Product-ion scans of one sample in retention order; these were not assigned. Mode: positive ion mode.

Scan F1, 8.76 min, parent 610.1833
149.0450	16;
221.0845	25;
239.0955	13;
281.0517	13;
285.0100	29;
299.0620	20;
344.9762	4;
355.0702	100;
400.9851	11;
415.0367	10;
418.9954	6

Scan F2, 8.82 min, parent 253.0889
165.1948	5;
176.9774	6;
193.0737	5;
194.9803	17;
197.0832	6;
207.1992	13;
210.9810	30;
217.2224	29;
225.2286	7;
235.1663	100

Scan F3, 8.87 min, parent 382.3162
103.0485	100;
175.0934	53;
284.2706	7;
319.2401	11;
322.2262	5;
324.1777	4;
337.2730	24;
346.3743	5;
347.2592	8;
364.2541	50;
365.2237	14

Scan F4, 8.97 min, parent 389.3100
85.0212	12;
86.0752	5;
144.9790	13;
146.0895	5;
191.1613	5;
209.1915	5;
210.2579	6;
228.1655	4;
311.2838	7;
312.2640	22;
326.2163	5;
329.2542	15;
330.1939	35;
331.1586	4;
332.1146	26;
333.0951	100;
344.2138	15;
371.3007	9;
372.3178	4

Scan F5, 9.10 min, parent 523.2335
142.1704	7;
225.0811	6;
282.1819	9;
335.3675	7;
338.2346	6;
351.2628	6;
363.4424	6;
378.3112	8;
433.0230	6;
446.1876	9;
447.2246	8;
462.2754	14;
463.1755	36;
465.2289	25;
467.1179	8;
478.1742	41;
478.7840	8;
480.7660	19;
487.4102	7;
491.3613	9;
505.1990	100;
506.2730	20

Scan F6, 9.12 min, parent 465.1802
255.1432	5;
377.0111	5;
387.1702	79;
388.1797	6;
402.2379	4;
407.3022	7;
408.1107	15;
409.0778	76;
419.3839	6;
420.5147	18;
429.2285	6;
433.1732	100;
446.4769	9;
447.2613	33;
448.1670	22

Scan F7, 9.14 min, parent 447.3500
85.0566	22;
141.0609	73;
148.9848	11;
273.0840	15;
288.3504	8;
289.1208	100;
307.1738	36;
311.3111	6;
384.1906	10;
387.2655	7;
391.1215	5;
402.3363	6;
411.4127	5;
429.3240	19;
430.5035	10;
431.1100	85

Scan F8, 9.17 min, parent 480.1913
417.3427	13;
434.6562	5;
435.4988	17;
462.6538	36;
463.3029	100

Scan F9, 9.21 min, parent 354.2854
103.0728	100;
175.0903	68;
337.2642	33

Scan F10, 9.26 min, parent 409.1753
179.1592	8;
237.2427	7;
240.2085	7;
269.0594	6;
279.2004	21;
289.2856	6;
296.2822	6;
307.0925	6;
346.3573	16;
349.3329	22;
351.2598	9;
363.4378	31;
364.2182	38;
365.2340	6;
367.9218	9;
373.2978	24;
377.0533	11;
378.8610	6;
391.2117	100;
392.1363	33;
400.9433	10;
409.1699	48

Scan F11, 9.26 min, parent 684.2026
149.0451	49;
167.0552	11;
221.0845	43;
223.0622	4;
225.0430	48;
239.0953	23;
281.0510	14;
285.0100	42;
299.0623	20;
324.9876	8;
341.0184	58;
355.0703	34;
359.0291	100;
400.9848	11;
418.9939	10;
429.0897	8

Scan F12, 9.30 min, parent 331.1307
174.9371	21;
177.0696	5;
231.1934	19;
252.9586	100;
254.0453	4;
254.9853	39;
270.2441	7;
271.2637	26;
273.1624	5;
275.0826	19;
286.1510	13;
313.2502	58;
314.3228	13

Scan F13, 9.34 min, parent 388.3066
85.0532	36;
103.0195	6;
144.9819	52;
162.9906	20;
191.2142	14;
209.1462	21;
221.1333	16;
227.2115	20;
255.1923	5;
311.2706	65;
325.1356	32;
329.1386	100;
330.1233	5;
331.1156	22;
332.1226	70;
343.1720	87;
370.3835	7;
371.2280	22

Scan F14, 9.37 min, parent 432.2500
98.9844	82;
208.9535	18;
210.9507	19;
320.9188	5;
331.1310	100;
387.1938	93

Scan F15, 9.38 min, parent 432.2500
320.9665	22;
322.9277	15;
369.3026	7;
387.2216	100;
414.2107	7;
415.2360	7

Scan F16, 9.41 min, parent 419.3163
85.0683	16;
127.0672	60;
148.9940	14;
265.3119	11;
275.0910	100;
293.1640	39;
335.1201	4;
338.3066	5;
356.2250	5;
358.9258	7;
361.2639	6;
374.2128	7;
376.9637	4;
401.2271	21;
402.2170	6

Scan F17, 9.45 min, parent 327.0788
105.0034	17;
175.0505	14;
250.9706	100;
267.2204	4;
285.2600	4;
291.1126	6;
295.1788	4;
309.2602	25

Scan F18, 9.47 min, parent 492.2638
353.1880	15;
391.1436	11;
447.2064	100

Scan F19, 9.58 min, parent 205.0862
95.0605	4;
109.0515	7;
121.0449	8;
145.1040	38;
146.9867	9;
149.0343	17;
163.0137	30;
163.9394	100;
186.9968	26

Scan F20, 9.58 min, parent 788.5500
173.0859	5;
184.0736	23;
210.1225	4;
304.7310	5;
450.2712	5;
490.7515	5;
526.5145	5;
539.7916	5;
576.8197	4;
603.5336	100

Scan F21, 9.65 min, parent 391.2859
113.0407	40;
148.9417	93;
167.0057	19;
261.0865	17;
279.1133	100;
373.2359	11

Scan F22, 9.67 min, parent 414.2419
103.0755	16;
313.1201	100;
369.1831	25

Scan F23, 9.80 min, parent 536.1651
149.0450	56;
167.0556	12;
221.0844	12;
223.0636	10;
225.0428	5;
239.0955	5;
281.0515	72;
299.0621	100;
326.9659	6;
341.0181	11;
344.9766	27;
359.0287	15;
415.0370	38

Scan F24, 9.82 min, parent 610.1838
149.0448	15;
221.0841	29;
239.0948	13;
281.0513	14;
285.0097	30;
299.0620	22;
344.9769	5;
355.0699	100;
400.9839	11;
415.0364	9;
418.9955	7;
425.1120	4;
481.1750	9

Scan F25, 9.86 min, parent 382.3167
103.0761	100;
175.0698	65;
319.2869	7;
322.1141	6;
323.1898	5;
337.1565	47;
347.4266	8;
364.3518	29;
365.2986	15

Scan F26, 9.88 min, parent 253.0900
59.0892	12;
111.0706	6;
121.1648	5;
123.0915	5;
137.1429	7;
167.0597	4;
169.0387	5;
175.0025	7;
177.1351	4;
193.0078	10;
195.0041	28;
197.1012	22;
211.1040	38;
212.0158	4;
217.1915	32;
225.1987	5;
235.1610	100;
236.0725	4

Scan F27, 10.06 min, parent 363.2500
99.1301	32;
149.0718	15;
205.1222	5;
247.1423	100;
265.1507	20;
314.9522	4;
317.2455	6;
345.1834	38;
346.2812	12

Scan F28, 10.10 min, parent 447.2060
99.0287	6;
141.0560	22;
289.1249	37;
307.1929	10;
311.2536	18;
353.2002	64;
391.1512	100;
429.3438	5;
431.0962	31

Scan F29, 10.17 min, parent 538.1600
149.0450	100;
150.0437	11;
151.0418	24;
167.0556	20;
184.0735	6;
221.0845	17;
225.0439	7;
239.0984	6;
281.0513	61;
282.0522	24;
283.0484	66;
299.0620	85;
300.0628	35;
301.0594	95;
328.9639	10;
343.0163	12;
344.9758	16;
345.9780	7;
346.9738	41;
359.0315	6;
361.0263	15;
417.0358	25

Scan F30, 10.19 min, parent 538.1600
280.9578	8;
282.9802	13;
505.0681	35;
521.0829	100

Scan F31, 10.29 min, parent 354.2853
103.0700	100;
175.0371	73;
309.2392	7;
336.1821	9;
337.2100	40

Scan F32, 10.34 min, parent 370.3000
85.0469	8;
191.2158	12;
195.0583	8;
209.1330	19;
227.2440	5;
307.2441	12;
310.0054	6;
311.1805	100;
312.1949	10;
325.1780	24;
328.2146	5;
329.0233	36;
352.3920	15;
353.1628	12

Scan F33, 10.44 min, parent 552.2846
331.1307	6;
387.1935	18;
395.1018	23;
433.1540	14;
451.1643	100

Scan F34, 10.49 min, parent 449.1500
136.9999	7;
147.1168	6;
155.0102	13;
193.0261	5;
211.0362	4;
260.9922	43;
313.2737	11;
337.0236	24;
393.0864	72;
449.1489	100

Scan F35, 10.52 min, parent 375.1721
263.0471	50;
319.1100	100;
375.1728	52

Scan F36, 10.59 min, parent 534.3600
375.1719	12;
376.1760	44;
377.1781	56;
432.2377	43;
433.2407	100;
474.8745	4;
488.3018	12;
489.3036	81;
534.3603	25

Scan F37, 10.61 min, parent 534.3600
432.3018	8;
433.2756	17;
488.3952	21;
489.3683	100

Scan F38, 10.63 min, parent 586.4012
185.1003	7;
349.3628	5;
377.3635	5;
409.2401	7;
425.3623	5;
431.3054	18;
451.4460	6;
484.5390	6;
487.3460	100;
488.4372	7;
505.2774	9;
510.2237	5;
511.2366	6;
523.4673	20;
526.2836	11;
529.6772	6;
541.5071	31;
545.2095	13;
551.5721	10;
568.4846	40;
569.5985	30;
577.4344	8

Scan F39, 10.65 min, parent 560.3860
137.0975	16;
184.0212	17;
277.0182	23;
427.3882	18;
431.2819	14;
439.3255	13;
442.4019	10;
444.4656	13;
461.3400	34;
479.2248	24;
483.0191	14;
487.2747	97;
497.4017	56;
500.5459	23;
504.1543	19;
515.4370	75;
516.4835	12;
524.5427	13;
525.3701	19;
542.4172	100;
543.3561	86;
550.9207	15

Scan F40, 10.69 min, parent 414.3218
85.0683	10;
95.0944	5;
97.0749	12;
109.1416	8;
111.1308	7;
123.0642	11;
137.0942	14;
144.1366	6;
145.0093	29;
193.1607	37;
211.1403	100;
217.1839	19;
235.1941	17;
253.2263	9;
256.2646	5;
270.2831	5;
337.2879	17;
351.3421	14;
355.2605	69;
369.2720	29;
396.4337	10;
397.3413	7

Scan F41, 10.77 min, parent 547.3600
361.2755	8;
362.2822	15;
405.4045	6;
442.2979	8;
449.4067	5;
455.3025	5;
484.4201	5;
487.2782	23;
488.4471	10;
489.4078	5;
502.3249	100;
515.2629	4;
529.2936	17;
530.3657	6;
538.9590	5

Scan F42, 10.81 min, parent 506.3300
376.1760	22;
377.1787	29;
432.2390	12;
433.2411	54;
461.2214	100;
489.3040	36

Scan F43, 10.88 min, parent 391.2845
71.0777	10;
113.1016	38;
148.9818	100;
167.0110	21;
261.0262	28;
279.1476	91;
335.1432	4;
373.4283	9

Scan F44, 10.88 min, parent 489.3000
320.1131	14;
321.1154	14;
375.1709	11;
376.1758	64;
377.1787	100;
432.2386	5;
433.2427	14

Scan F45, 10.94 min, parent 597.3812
245.0295	18;
323.2464	17;
337.2979	22;
341.3409	14;
351.2817	21;
421.4467	20;
436.3596	16;
462.3123	14;
534.4762	28;
537.4032	22;
538.2167	18;
539.2402	15;
540.4464	23;
541.3617	33;
552.1120	99;
553.3192	16;
555.3428	18;
556.3864	18;
578.7291	34;
579.3788	100;
580.0052	28;
586.1613	25

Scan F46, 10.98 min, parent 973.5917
319.1528	9;
375.1961	50;
431.2163	50;
487.3529	100;
488.1317	6

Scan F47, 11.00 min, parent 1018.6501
330.2606	22;
475.0191	22;
531.4559	100;
532.5018	49;
534.0248	15;
623.6602	25;
627.7629	22;
647.2578	19;
659.2736	17;
692.3781	17;
793.2311	26;
797.6073	18;
812.4739	27;
851.7460	32;
882.6798	24;
915.9799	17;
931.4796	16;
954.7189	19;
965.1145	22;
983.3896	16;
991.1255	30;
1000.7256	23

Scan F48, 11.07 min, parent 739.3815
252.1557	16;
253.0568	25;
467.5250	20;
491.3750	15;
531.3861	21;
545.6707	25;
554.4770	55;
628.4811	43;
640.4860	14;
647.5132	16;
652.4281	15;
665.2449	22;
675.2045	25;
679.1398	29;
691.0198	20;
694.2490	65;
701.5638	47;
703.6099	22;
709.3256	16;
721.1088	28;
721.7980	100;
722.5845	58

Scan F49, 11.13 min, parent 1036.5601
391.3132	8;
557.4029	16;
558.5745	9;
592.2957	9;
602.6176	12;
706.5660	17;
707.3593	10;
821.9604	10;
866.6382	21;
882.7980	9;
887.7197	22;
901.8704	23;
916.3104	10;
949.7991	24;
956.7225	16;
975.7936	20;
976.3965	12;
978.0598	13;
980.6028	42;
1001.1532	13;
1019.3776	100;
1020.7202	18

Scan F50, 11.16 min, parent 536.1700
149.0450	43;
167.0554	10;
221.0843	12;
223.0636	10;
239.0957	5;
281.0515	73;
299.0622	100;
341.0185	11;
344.9763	13;
359.0297	14;
377.1774	5;
378.1810	6;
415.0372	59;
433.2419	4;
434.2447	8;
435.2479	6;
490.3067	5;
491.3093	6;
503.1084	13

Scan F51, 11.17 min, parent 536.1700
281.0123	22;
490.3193	20;
491.2976	10;
503.1230	36;
519.1152	100;
519.8165	4

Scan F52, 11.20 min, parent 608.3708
235.1685	10;
267.2924	22;
361.8185	10;
394.7680	8;
423.5202	11;
465.3072	9;
495.8905	12;
503.1507	12;
507.3948	21;
508.5561	10;
510.5348	18;
521.3337	8;
534.5501	15;
545.5118	18;
550.3382	20;
552.1948	18;
553.2048	18;
562.7877	14;
563.4335	21;
564.3418	12;
590.4362	79;
591.3997	100

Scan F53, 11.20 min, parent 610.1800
149.0450	42;
167.0554	11;
221.0844	53;
225.0434	5;
239.0950	26;
266.9987	13;
281.0515	31;
285.0099	100;
299.0621	45;
344.9766	14;
355.0700	92;
400.9853	24;
415.0375	5;
418.9960	14

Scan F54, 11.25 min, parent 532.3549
319.1093	4;
375.1722	100;
431.2347	77;
487.2972	27;
532.3547	5

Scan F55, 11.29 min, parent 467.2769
194.9972	5;
271.1655	4;
279.2653	5;
290.9738	7;
313.2463	11;
325.2364	6;
337.1974	6;
345.1958	5;
369.9613	5;
391.3778	6;
404.3151	4;
407.1420	12;
409.2423	8;
411.1793	9;
421.3582	5;
422.2448	17;
424.4464	5;
425.2361	7;
426.2039	9;
449.2394	100;
450.2284	35;
458.4674	11

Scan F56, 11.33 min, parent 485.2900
353.1841	5;
362.7178	5;
365.3192	5;
422.4145	20;
427.3997	7;
429.2547	31;
440.2854	19;
449.4651	5;
467.2538	32;
468.3007	100

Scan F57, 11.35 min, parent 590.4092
319.2047	11;
402.9159	13;
460.3560	10;
485.3232	23;
490.6501	17;
498.2991	11;
509.4088	10;
524.1888	11;
527.4568	19;
530.4487	39;
531.6648	11;
533.3218	18;
534.3834	9;
542.2868	15;
545.4301	31;
549.1573	10;
549.9190	10;
554.4099	11;
555.3887	10;
572.3795	100;
573.4000	34;
581.9090	22

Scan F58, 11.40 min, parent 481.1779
165.0311	8;
181.0260	5;
195.0417	46;
313.1202	12;
369.0505	10;
369.1829	12;
425.1128	100;
481.1753	30

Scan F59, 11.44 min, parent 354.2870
103.0606	100;
175.0836	79;
336.3758	9;
337.2632	35

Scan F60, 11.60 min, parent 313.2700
81.1092	12;
83.1055	12;
109.0610	13;
111.1059	5;
123.0989	6;
129.1118	10;
135.0087	6;
137.0555	7;
148.9128	24;
182.9929	16;
201.0768	9;
204.9659	100;
221.2194	5;
237.1408	13;
239.1832	65;
253.1787	34;
255.0672	5;
257.2571	40;
271.2060	30;
281.3177	8;
295.2147	55;
296.2561	6

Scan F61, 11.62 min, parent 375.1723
263.0470	50;
319.1098	100;
375.1725	54

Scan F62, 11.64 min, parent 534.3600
375.1690	10;
376.1759	44;
377.1786	47;
432.2378	38;
433.2407	100;
488.2995	8;
489.3039	65;
534.3608	23

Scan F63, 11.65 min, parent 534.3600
432.2300	12;
433.2273	19;
487.5006	5;
488.3416	41;
489.2735	100;
489.9469	5

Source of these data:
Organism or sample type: Mus musculus
Instrument: LTQ Orbitrap Velos
Preparation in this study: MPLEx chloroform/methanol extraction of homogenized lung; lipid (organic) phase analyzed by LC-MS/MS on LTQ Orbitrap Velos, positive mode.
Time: 4 days
Material: lung
Method: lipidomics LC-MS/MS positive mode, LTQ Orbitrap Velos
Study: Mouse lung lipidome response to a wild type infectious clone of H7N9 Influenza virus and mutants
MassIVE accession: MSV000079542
